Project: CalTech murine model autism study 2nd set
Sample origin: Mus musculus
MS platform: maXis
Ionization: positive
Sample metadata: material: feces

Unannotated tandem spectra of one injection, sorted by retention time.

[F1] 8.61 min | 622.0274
84.0859: 7;
184.9694: 7;
247.9035: 6;
322.2730: 17;
331.9519: 8;
478.0101: 7;
514.9680: 6;
540.0101: 10;
540.2702: 7;
555.3142: 10;
558.0241: 6;
559.3303: 10;
591.2836: 6;
594.0289: 6;
619.3816: 14;
619.4501: 7;
620.3948: 6;
622.0319: 100

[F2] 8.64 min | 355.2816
115.9618: 9;
117.0705: 13;
146.0415: 11;
161.0531: 8;
203.0539: 9;
242.1024: 11;
259.0795: 9;
270.0007: 11;
288.9076: 18;
309.3534: 8;
312.6858: 11;
313.2906: 13;
336.7864: 12;
344.1864: 9;
353.1239: 9;
353.1519: 16;
353.3511: 15;
355.2793: 100

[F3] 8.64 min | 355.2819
75.0281: 7;
81.0698: 6;
169.0194: 6;
175.1317: 6;
196.2129: 6;
232.0597: 6;
260.9716: 8;
263.2391: 6;
288.9264: 6;
302.9085: 6;
304.1167: 6;
313.2919: 7;
331.3038: 14;
335.0679: 6;
336.2458: 7;
338.3817: 6;
343.0154: 8;
355.2817: 100

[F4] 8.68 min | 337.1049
95.0754: 12;
109.1004: 13;
111.0810: 11;
113.9571: 17;
121.1025: 17;
123.0363: 9;
147.1099: 10;
149.1297: 10;
151.1145: 13;
197.1323: 15;
218.9801: 9;
243.1106: 13;
292.9702: 16;
299.0779: 14;
304.0719: 15;
306.1405: 12;
335.2137: 9;
337.1006: 100

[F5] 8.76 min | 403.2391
174.0903: 9;
177.1251: 6;
188.1064: 11;
201.1075: 4;
202.1224: 13;
204.1337: 5;
213.1067: 10;
228.1397: 13;
315.1102: 6;
317.1267: 8;
330.1379: 4;
338.2104: 6;
359.1727: 6;
373.1973: 12;
374.1933: 5;
387.2005: 9;
388.2219: 6;
403.2387: 100

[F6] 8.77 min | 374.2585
81.0694: 10;
93.0718: 8;
97.0723: 6;
112.0265: 18;
146.1039: 8;
149.0134: 12;
206.1281: 8;
216.8878: 8;
223.0517: 13;
227.1866: 7;
263.2343: 11;
337.2096: 30;
337.2728: 16;
338.2046: 9;
342.2061: 12;
344.0977: 8;
355.2141: 7;
374.2601: 100

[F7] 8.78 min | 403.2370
174.0916: 7;
176.1047: 7;
188.1081: 20;
202.1317: 10;
213.1128: 6;
214.1100: 6;
228.1250: 8;
228.1422: 9;
316.1079: 6;
333.1577: 9;
343.2032: 9;
346.8215: 6;
373.2024: 18;
374.2711: 7;
387.2098: 6;
396.8737: 7;
401.2652: 17;
403.2369: 100

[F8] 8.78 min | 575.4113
144.0833: 3;
208.9234: 3;
216.0856: 3;
322.9878: 3;
326.9944: 3;
377.9309: 3;
381.0852: 4;
441.7065: 3;
447.2043: 3;
452.3628: 3;
453.2447: 3;
469.2782: 3;
489.4158: 3;
508.0360: 3;
518.2697: 3;
535.2788: 11;
536.2641: 6;
575.4150: 100

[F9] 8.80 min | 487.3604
134.9256: 3;
139.1476: 3;
159.0435: 3;
251.8516: 3;
313.0991: 3;
331.0629: 3;
337.2033: 14;
403.1502: 3;
406.0896: 3;
425.3138: 3;
429.2096: 3;
429.2903: 4;
435.2052: 3;
437.0464: 3;
451.2072: 4;
485.2324: 3;
485.3719: 3;
487.3618: 100

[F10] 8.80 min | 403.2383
173.0840: 16;
173.1372: 13;
174.0918: 16;
187.0970: 13;
188.1043: 25;
189.1100: 18;
198.0964: 13;
202.1231: 24;
227.1253: 12;
228.1387: 22;
318.1853: 17;
337.2057: 15;
347.1698: 16;
359.2308: 15;
359.8735: 13;
373.1896: 31;
401.2707: 57;
403.2357: 100

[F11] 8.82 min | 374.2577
97.0965: 2;
123.1200: 3;
130.9972: 3;
149.0110: 5;
149.1312: 3;
165.1717: 2;
197.1195: 4;
203.1797: 3;
245.2211: 2;
263.2361: 11;
264.2418: 4;
319.1939: 7;
333.2326: 2;
337.2073: 18;
337.2702: 2;
338.2091: 4;
355.2124: 5;
374.2577: 100

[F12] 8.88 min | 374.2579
81.0700: 6;
95.0879: 5;
109.0996: 5;
123.1165: 2;
131.0018: 6;
147.1187: 4;
149.0117: 7;
167.0204: 5;
197.1186: 8;
206.1272: 5;
245.2296: 2;
263.2360: 15;
319.1944: 7;
337.2049: 43;
337.2744: 6;
338.2040: 10;
355.2110: 5;
374.2586: 100

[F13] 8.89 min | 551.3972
131.0015: 4;
149.0060: 4;
206.1286: 4;
319.1903: 8;
337.2054: 22;
337.2758: 7;
338.2076: 5;
374.1744: 5;
374.1984: 4;
374.2583: 100;
374.7615: 38;
395.2714: 4;
551.3959: 15

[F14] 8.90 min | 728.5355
337.2007: 5;
374.2597: 22;
374.7589: 8;
377.2662: 100;
378.2686: 24;
551.3985: 11;
551.9033: 8

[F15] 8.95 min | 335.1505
135.0032: 11;
156.9995: 13;
166.9943: 16;
174.9935: 27;
183.0285: 20;
189.0034: 14;
190.0118: 11;
196.8376: 16;
203.0246: 12;
223.0274: 16;
225.0368: 25;
227.0306: 32;
281.0803: 11;
290.0859: 12;
291.9025: 11;
317.1742: 16;
320.2476: 11;
335.1541: 100

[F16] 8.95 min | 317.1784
149.0620: 34;
159.0110: 9;
209.0449: 12;
211.9812: 15;
220.1496: 10;
222.0799: 9;
223.7904: 8;
231.0894: 14;
234.1627: 21;
254.1219: 12;
257.1393: 10;
277.9933: 13;
278.1687: 11;
279.2008: 8;
297.1447: 10;
299.2039: 8;
315.1761: 14;
317.1754: 100

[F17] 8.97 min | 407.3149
95.0815: 11;
123.0435: 100;
163.0738: 18;
163.1526: 11;
226.0311: 13;
235.1742: 11;
266.9684: 11;
291.2230: 12;
314.1319: 11;
317.1753: 41;
334.9586: 12;
335.1889: 13;
336.2078: 15;
339.1683: 15;
375.1480: 18;
389.3021: 92;
390.3072: 32;
407.3101: 64

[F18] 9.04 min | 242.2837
84.0890: 8;
97.0649: 4;
109.1000: 6;
131.0010: 15;
132.0047: 5;
150.1189: 6;
165.0997: 4;
167.0233: 8;
173.1315: 6;
186.9884: 5;
198.1389: 11;
220.9546: 10;
222.1208: 6;
242.2820: 100

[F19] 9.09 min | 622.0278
153.9417: 6;
215.0753: 6;
245.9386: 14;
248.9764: 8;
287.9485: 8;
288.9278: 13;
331.9484: 8;
363.0287: 5;
365.2657: 7;
437.2012: 6;
455.1991: 6;
475.2022: 7;
475.9916: 6;
540.0080: 8;
543.1125: 6;
574.8763: 6;
619.3848: 10;
622.0285: 100

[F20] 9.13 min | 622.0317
169.0239: 6;
197.0922: 6;
256.1362: 6;
269.9349: 8;
277.1869: 6;
287.0179: 5;
316.9476: 5;
320.8693: 6;
323.2231: 6;
349.8912: 6;
351.0323: 6;
351.9623: 9;
375.0127: 6;
393.2192: 5;
545.9625: 6;
549.3841: 8;
588.4315: 5;
622.0323: 100

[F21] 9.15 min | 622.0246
227.9349: 9;
232.9199: 9;
252.9217: 6;
267.1604: 7;
290.9307: 6;
291.2949: 9;
342.3206: 6;
413.9425: 6;
421.1995: 6;
447.2790: 6;
475.9964: 7;
482.2951: 9;
549.3563: 12;
550.3565: 13;
568.5742: 7;
605.3125: 6;
620.4257: 8;
622.0338: 100

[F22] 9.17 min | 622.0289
315.2143: 5;
331.9530: 8;
360.7668: 5;
386.2267: 6;
413.9734: 9;
513.3240: 5;
542.3217: 5;
549.3408: 11;
559.3309: 6;
560.3354: 5;
572.3606: 10;
574.3856: 6;
598.9500: 5;
601.7502: 5;
605.3000: 7;
615.7397: 6;
620.3675: 5;
622.0264: 100

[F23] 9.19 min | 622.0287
167.0294: 8;
245.9425: 9;
247.9297: 12;
309.2029: 8;
380.2334: 7;
393.9768: 8;
394.9422: 8;
454.9679: 9;
456.2494: 8;
495.3152: 17;
540.0135: 10;
549.3547: 8;
550.3463: 8;
559.3380: 7;
577.2970: 8;
619.2955: 9;
620.3887: 8;
622.0279: 100

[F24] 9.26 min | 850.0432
114.9565: 10;
229.1212: 10;
232.9239: 14;
245.9401: 10;
278.9918: 10;
297.0910: 10;
302.9158: 12;
337.2748: 11;
452.8511: 11;
554.0949: 11;
675.9855: 24;
676.9804: 13;
712.4680: 16;
790.4436: 10;
808.0032: 100;
809.0010: 17;
839.8913: 12;
850.0396: 37

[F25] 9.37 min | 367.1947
117.0899: 8;
161.1343: 9;
177.0996: 7;
193.0654: 9;
221.0786: 7;
227.0558: 7;
299.1920: 7;
305.9547: 9;
309.1994: 7;
313.1395: 8;
317.2028: 30;
318.2023: 8;
319.2072: 9;
326.1425: 10;
331.2038: 7;
347.7726: 9;
365.1273: 9;
367.1987: 100

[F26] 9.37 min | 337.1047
112.0317: 14;
130.9329: 8;
133.0946: 12;
137.0602: 12;
139.1405: 9;
165.1642: 8;
169.8685: 8;
175.0737: 6;
177.0081: 10;
206.9205: 9;
229.9393: 9;
254.8555: 13;
276.9321: 10;
290.8572: 11;
292.2565: 7;
319.1967: 7;
335.2546: 15;
337.1022: 100

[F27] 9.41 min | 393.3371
95.0514: 7;
123.0434: 100;
137.0602: 8;
147.1186: 7;
148.9890: 8;
195.1069: 9;
212.0656: 7;
228.9722: 9;
249.0717: 9;
265.2634: 12;
314.3351: 7;
315.0962: 7;
334.4132: 9;
339.2447: 11;
347.2590: 28;
348.2609: 11;
375.3219: 38;
376.3239: 7

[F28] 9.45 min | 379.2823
81.0715: 7;
124.1194: 6;
157.0016: 11;
173.1337: 6;
244.1501: 7;
285.1091: 7;
295.1968: 7;
330.1888: 9;
357.7497: 9;
359.6757: 7;
360.3499: 8;
361.1933: 10;
361.2664: 7;
361.2844: 7;
374.7075: 7;
377.2732: 7;
377.3190: 6;
379.2802: 100

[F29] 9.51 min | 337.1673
130.9990: 7;
140.9838: 10;
142.9994: 6;
157.0161: 9;
165.0226: 11;
166.9986: 8;
170.9940: 6;
174.9892: 7;
181.0112: 7;
185.0072: 7;
189.0055: 20;
191.0043: 7;
198.9978: 6;
227.0361: 6;
237.1145: 6;
241.0363: 7;
244.0556: 6;
337.1661: 100

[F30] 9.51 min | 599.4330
319.1933: 17;
337.2036: 100;
338.2076: 10;
341.1956: 4;
355.2150: 10;
599.4337: 13

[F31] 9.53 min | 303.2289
93.0683: 4;
97.0989: 3;
107.0803: 3;
113.0585: 5;
126.1341: 3;
161.9824: 4;
175.1141: 3;
184.0725: 3;
203.1885: 4;
207.1736: 3;
213.1673: 4;
228.1127: 5;
230.8695: 3;
262.8304: 3;
266.9044: 5;
287.2449: 3;
291.1543: 3;
303.2289: 100

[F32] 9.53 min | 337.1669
131.0012: 8;
140.9827: 11;
149.0123: 9;
167.0105: 8;
167.0293: 8;
171.0250: 10;
174.9903: 14;
181.0524: 10;
184.9828: 10;
189.0070: 28;
191.0047: 12;
201.0043: 9;
203.0240: 17;
207.1322: 9;
223.0758: 8;
225.0389: 13;
335.1555: 16;
337.1660: 100

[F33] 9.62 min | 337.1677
97.1006: 9;
142.9983: 15;
181.0094: 15;
188.9527: 12;
189.0029: 18;
198.9924: 12;
199.0328: 10;
201.0000: 16;
203.0188: 20;
207.1310: 12;
217.0369: 22;
233.0821: 21;
239.0603: 17;
268.1666: 10;
318.6654: 9;
322.2764: 10;
335.2239: 11;
337.1656: 100

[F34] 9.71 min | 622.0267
85.1021: 5;
89.1071: 7;
121.0186: 7;
181.9695: 7;
204.9921: 7;
267.9860: 6;
287.9587: 8;
305.2171: 7;
334.1506: 7;
350.2784: 6;
384.2661: 6;
444.0002: 7;
478.0014: 11;
513.9740: 6;
540.0060: 10;
619.3867: 13;
620.3651: 16;
622.0328: 100

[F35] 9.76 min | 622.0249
177.0222: 6;
187.9284: 5;
250.8359: 6;
267.9493: 6;
331.9594: 7;
413.0065: 6;
413.9734: 6;
414.9559: 6;
451.5200: 5;
457.9919: 7;
538.5334: 7;
540.0073: 10;
540.4117: 9;
619.3838: 10;
620.2463: 6;
620.3299: 9;
620.3734: 7;
622.0299: 100

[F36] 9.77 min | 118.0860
101.0591: 4;
118.0861: 100

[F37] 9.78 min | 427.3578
107.0847: 18;
137.0842: 13;
159.1147: 14;
165.0876: 41;
173.1361: 16;
187.1467: 16;
193.1598: 22;
201.1610: 13;
203.1074: 21;
215.1828: 13;
229.1769: 13;
232.9879: 14;
283.2402: 13;
402.0333: 13;
409.3517: 16;
425.2875: 26;
425.3517: 17;
427.3539: 100

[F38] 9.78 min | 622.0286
90.0546: 6;
204.9382: 7;
205.9576: 5;
246.9778: 6;
269.9427: 6;
289.9434: 5;
340.1707: 5;
352.9471: 8;
374.9715: 6;
394.6923: 7;
415.4832: 5;
477.9810: 7;
539.9976: 5;
564.2239: 6;
612.8562: 5;
619.3638: 15;
620.4638: 6;
622.0281: 100

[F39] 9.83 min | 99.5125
88.0069: 31;
92.9500: 13;
97.0098: 100;
97.0298: 29

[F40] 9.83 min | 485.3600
83.0837: 9;
163.1447: 14;
174.0961: 8;
178.1725: 14;
202.8871: 10;
221.0793: 10;
248.0289: 7;
251.0943: 9;
261.2284: 10;
289.8333: 11;
295.9220: 8;
313.2647: 20;
314.1846: 9;
423.3616: 13;
424.3631: 10;
440.1113: 10;
443.3545: 8;
485.3551: 100

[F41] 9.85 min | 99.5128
88.0075: 11;
89.0027: 12;
93.9592: 10;
97.0102: 100

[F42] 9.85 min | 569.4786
111.1165: 10;
122.1023: 12;
125.1305: 14;
135.1203: 9;
137.1303: 10;
179.1432: 12;
207.1838: 9;
217.1981: 25;
235.2035: 14;
245.2306: 16;
253.2164: 79;
263.2339: 16;
271.2250: 69;
272.2205: 12;
272.2357: 15;
281.2462: 100;
299.2542: 44;
340.0451: 9

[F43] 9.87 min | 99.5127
79.0169: 42;
87.0009: 23;
88.0033: 58;
97.0100: 100;
97.0275: 40

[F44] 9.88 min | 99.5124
87.9991: 16;
90.5246: 19;
97.0110: 66;
99.5139: 100

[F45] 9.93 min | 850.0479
173.1418: 11;
184.0750: 10;
240.8497: 13;
254.9796: 16;
257.2141: 10;
313.1783: 12;
523.9446: 13;
548.3876: 12;
675.9783: 12;
789.9024: 12;
808.0022: 100;
808.2243: 11;
808.8445: 12;
808.9884: 15;
826.1356: 12;
827.0389: 11;
847.1804: 13;
850.0416: 36

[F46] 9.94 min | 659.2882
231.0140: 5;
250.9571: 5;
274.0907: 5;
288.8663: 6;
310.9834: 5;
332.1612: 6;
363.2299: 7;
372.2931: 5;
420.8684: 5;
430.0290: 5;
500.7803: 6;
503.6800: 5;
504.7143: 5;
516.1001: 5;
607.3940: 5;
610.9929: 6;
655.4198: 5;
659.2878: 100

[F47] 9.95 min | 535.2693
142.0255: 13;
167.0660: 4;
213.0179: 4;
251.2466: 4;
368.2047: 4;
373.1790: 4;
397.3799: 8;
433.2425: 6;
446.2095: 4;
447.2174: 8;
449.2643: 3;
462.2458: 7;
463.2925: 4;
476.2419: 6;
493.2466: 4;
507.2772: 4;
522.0468: 4;
535.2711: 100

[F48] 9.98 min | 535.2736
142.0280: 13;
184.7739: 12;
191.0018: 8;
212.9191: 7;
239.9185: 9;
389.0755: 7;
397.3742: 13;
431.0551: 6;
433.2341: 9;
448.2644: 7;
463.2857: 9;
472.1401: 8;
473.1197: 12;
487.2607: 17;
492.0698: 7;
504.6936: 8;
520.0183: 6;
535.2731: 100

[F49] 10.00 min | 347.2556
115.9648: 16;
158.9953: 12;
173.0078: 9;
211.0719: 13;
241.8905: 8;
259.1778: 5;
279.8312: 11;
289.1216: 9;
311.1773: 7;
314.2049: 11;
314.7484: 10;
345.1861: 10;
347.2586: 100

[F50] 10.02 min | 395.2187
159.9825: 16;
173.0112: 18;
174.9915: 27;
177.0056: 28;
184.9846: 21;
187.0291: 16;
189.0052: 50;
191.0199: 18;
331.1783: 24;
333.1756: 19;
349.1855: 56;
350.1871: 18;
351.1947: 20;
367.1949: 100;
369.1953: 51;
372.2072: 77;
374.1979: 20;
395.2196: 26

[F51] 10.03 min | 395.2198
140.9935: 14;
143.0018: 16;
160.9727: 16;
174.9904: 45;
176.9888: 28;
177.0022: 28;
179.0020: 15;
189.0079: 33;
313.1628: 23;
331.1843: 31;
332.1791: 16;
333.1682: 16;
349.1902: 66;
351.1893: 15;
367.1957: 95;
369.1907: 34;
372.2069: 100;
393.2990: 19

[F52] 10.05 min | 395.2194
130.9986: 13;
154.9962: 12;
173.0087: 19;
174.9886: 33;
177.0114: 24;
189.0058: 23;
191.0239: 19;
199.0219: 13;
217.0361: 12;
331.1749: 15;
333.1741: 22;
349.1937: 46;
351.1809: 27;
367.1956: 100;
369.1999: 25;
372.2019: 62;
374.1971: 33;
393.3023: 15

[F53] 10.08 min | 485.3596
140.0672: 4;
175.1169: 6;
203.0645: 4;
203.9238: 4;
239.2361: 4;
299.0560: 4;
312.3001: 4;
313.2784: 5;
366.3167: 4;
369.2257: 4;
371.2410: 4;
431.1557: 7;
445.1559: 4;
465.3482: 4;
474.2460: 5;
483.3334: 11;
483.3732: 6;
485.3571: 100

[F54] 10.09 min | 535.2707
405.2063: 2;
407.2212: 2;
419.2214: 3;
420.2305: 3;
433.2122: 3;
434.2314: 2;
435.2548: 9;
447.2197: 10;
448.2222: 2;
449.2297: 2;
472.1290: 2;
506.2287: 5;
507.2351: 2;
507.2750: 9;
508.2757: 2;
509.2891: 2;
533.2539: 2;
535.2698: 100

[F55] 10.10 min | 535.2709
405.2036: 4;
406.2144: 2;
419.2239: 5;
421.2375: 2;
433.1988: 3;
433.2316: 3;
434.2465: 4;
435.2517: 8;
436.2597: 2;
437.2720: 2;
447.2179: 12;
448.2242: 4;
449.2325: 5;
461.2301: 3;
507.2780: 7;
508.2810: 2;
533.2491: 3;
535.2706: 100

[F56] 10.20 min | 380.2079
143.0017: 16;
176.9873: 16;
182.9952: 15;
185.0164: 24;
185.0506: 20;
187.0060: 26;
189.0056: 40;
191.0005: 30;
200.9986: 15;
203.0212: 16;
217.0354: 19;
239.0643: 16;
337.1604: 23;
339.1560: 25;
339.1822: 58;
357.1917: 100;
359.1888: 51;
360.1900: 20

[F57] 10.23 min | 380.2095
140.9817: 12;
142.9987: 12;
153.9916: 7;
157.0137: 10;
166.9992: 9;
174.9878: 23;
181.0490: 8;
185.0073: 11;
189.0052: 21;
199.0011: 13;
209.0452: 7;
339.1835: 41;
339.2196: 9;
355.1798: 9;
357.1932: 100;
358.1938: 13;
359.1902: 15;
380.2063: 16

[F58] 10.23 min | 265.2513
95.0829: 13;
147.0743: 9;
153.1277: 9;
174.9021: 9;
175.1591: 15;
177.1637: 9;
184.8834: 9;
189.0058: 10;
193.9972: 11;
202.8885: 11;
222.1486: 8;
226.9950: 10;
235.8957: 9;
236.9134: 10;
238.9133: 8;
241.1200: 9;
247.2338: 10;
265.2502: 100

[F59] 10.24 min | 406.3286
239.0393: 5;
321.2237: 5;
322.2288: 5;
339.2213: 20;
339.7025: 4;
340.2251: 10;
357.2330: 12;
358.7359: 4;
360.3212: 12;
361.1042: 4;
361.2784: 4;
361.3338: 10;
369.2144: 4;
379.2926: 4;
395.7886: 5;
404.3244: 4;
404.3577: 5;
406.3271: 100

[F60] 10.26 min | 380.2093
153.0180: 8;
167.0345: 7;
174.9871: 10;
185.0085: 8;
189.0038: 23;
190.0046: 7;
199.0031: 9;
199.0259: 8;
203.0187: 17;
205.0166: 11;
209.0829: 8;
339.1807: 44;
340.1915: 8;
341.1828: 11;
357.1915: 100;
358.1953: 22;
359.1888: 21;
378.2914: 8

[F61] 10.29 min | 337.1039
123.1074: 11;
132.0030: 8;
165.0269: 9;
181.1191: 11;
186.8762: 10;
189.0018: 8;
194.1276: 9;
203.0188: 9;
239.0330: 10;
255.2580: 12;
263.8973: 11;
265.2597: 11;
270.8643: 13;
277.2090: 9;
283.0861: 12;
297.1342: 12;
310.8481: 16;
337.1055: 100

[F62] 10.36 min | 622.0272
236.9895: 5;
247.9280: 5;
248.9932: 5;
266.0961: 5;
274.9282: 6;
291.9394: 6;
300.2583: 5;
311.9435: 6;
320.2328: 4;
357.1885: 11;
435.8437: 6;
489.6771: 5;
540.0075: 9;
565.4515: 4;
582.6580: 5;
619.3627: 10;
619.4495: 5;
622.0319: 100

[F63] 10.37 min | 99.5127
90.4697: 16;
97.0111: 94;
99.5131: 100

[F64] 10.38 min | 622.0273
117.0709: 8;
155.0188: 5;
189.9636: 8;
204.1506: 7;
239.0286: 6;
281.8276: 8;
289.9133: 6;
290.9869: 7;
311.9557: 6;
338.1108: 7;
339.1696: 9;
456.9911: 6;
478.1909: 6;
540.0039: 20;
549.5353: 6;
619.3656: 17;
620.3752: 7;
622.0275: 100

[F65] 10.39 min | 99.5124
74.9365: 20;
88.0053: 66;
97.0106: 100

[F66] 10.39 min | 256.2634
84.0813: 8;
138.1376: 6;
170.0117: 6;
185.8820: 7;
212.8740: 7;
221.1552: 7;
230.8759: 11;
233.8956: 31;
236.1612: 9;
237.1390: 5;
249.8885: 9;
251.8833: 5;
251.9132: 8;
252.9401: 3;
256.2607: 100

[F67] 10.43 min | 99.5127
78.9970: 21;
87.9978: 16;
90.9110: 12;
97.0100: 100

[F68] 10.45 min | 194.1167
98.9773: 6;
123.0557: 7;
149.9609: 6;
164.1131: 13;
172.9769: 11;
175.1170: 16;
186.0025: 9;
194.1150: 100

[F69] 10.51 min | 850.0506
246.9191: 13;
299.2565: 16;
300.2309: 11;
313.1873: 9;
313.2727: 9;
343.9850: 13;
419.3390: 13;
587.0359: 9;
630.7836: 10;
675.9767: 11;
736.3231: 13;
773.4424: 9;
807.9985: 100;
809.0012: 18;
815.0162: 9;
847.5535: 10;
848.4988: 11;
850.0494: 36

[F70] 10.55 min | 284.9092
133.0488: 11;
186.9891: 11;
202.1877: 11;
210.8831: 29;
211.8828: 19;
217.9140: 11;
220.8645: 12;
233.8983: 26;
238.8778: 16;
242.2802: 18;
251.9159: 11;
254.0407: 14;
261.8927: 100;
262.9139: 12;
263.8829: 13;
279.9021: 58;
280.9093: 14;
283.2673: 14

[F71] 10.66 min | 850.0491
80.9486: 9;
111.0206: 10;
167.9378: 7;
186.0791: 11;
205.1621: 9;
216.9818: 8;
227.9331: 9;
269.1771: 7;
277.8849: 9;
299.2547: 11;
346.0983: 11;
455.2112: 7;
620.5164: 7;
731.1845: 10;
807.9125: 9;
808.0032: 100;
809.0020: 24;
850.0482: 38

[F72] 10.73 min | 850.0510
98.9837: 12;
146.0980: 10;
154.9983: 8;
213.1261: 9;
261.2142: 9;
299.9252: 14;
304.9745: 8;
466.6696: 8;
471.9688: 9;
480.2474: 8;
494.1891: 9;
523.9978: 10;
563.9700: 11;
655.9756: 10;
807.9979: 100;
809.0031: 21;
846.2007: 10;
850.0388: 44

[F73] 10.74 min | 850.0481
123.1114: 7;
175.9965: 7;
234.9624: 7;
285.0193: 6;
299.2721: 12;
299.9243: 9;
339.9327: 7;
376.2834: 7;
382.9793: 8;
388.9765: 7;
525.4534: 8;
543.9650: 6;
676.9999: 10;
807.8960: 7;
808.0032: 100;
809.0120: 18;
815.4224: 7;
850.0374: 17

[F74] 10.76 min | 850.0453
145.1100: 12;
299.2552: 14;
359.9443: 8;
563.9620: 9;
579.0629: 10;
635.9589: 8;
657.0706: 8;
691.1082: 9;
695.9884: 8;
723.8130: 8;
797.9286: 9;
808.0004: 100;
809.0012: 29;
810.0190: 9;
818.5291: 10;
824.1191: 11;
846.5607: 12;
850.0518: 31
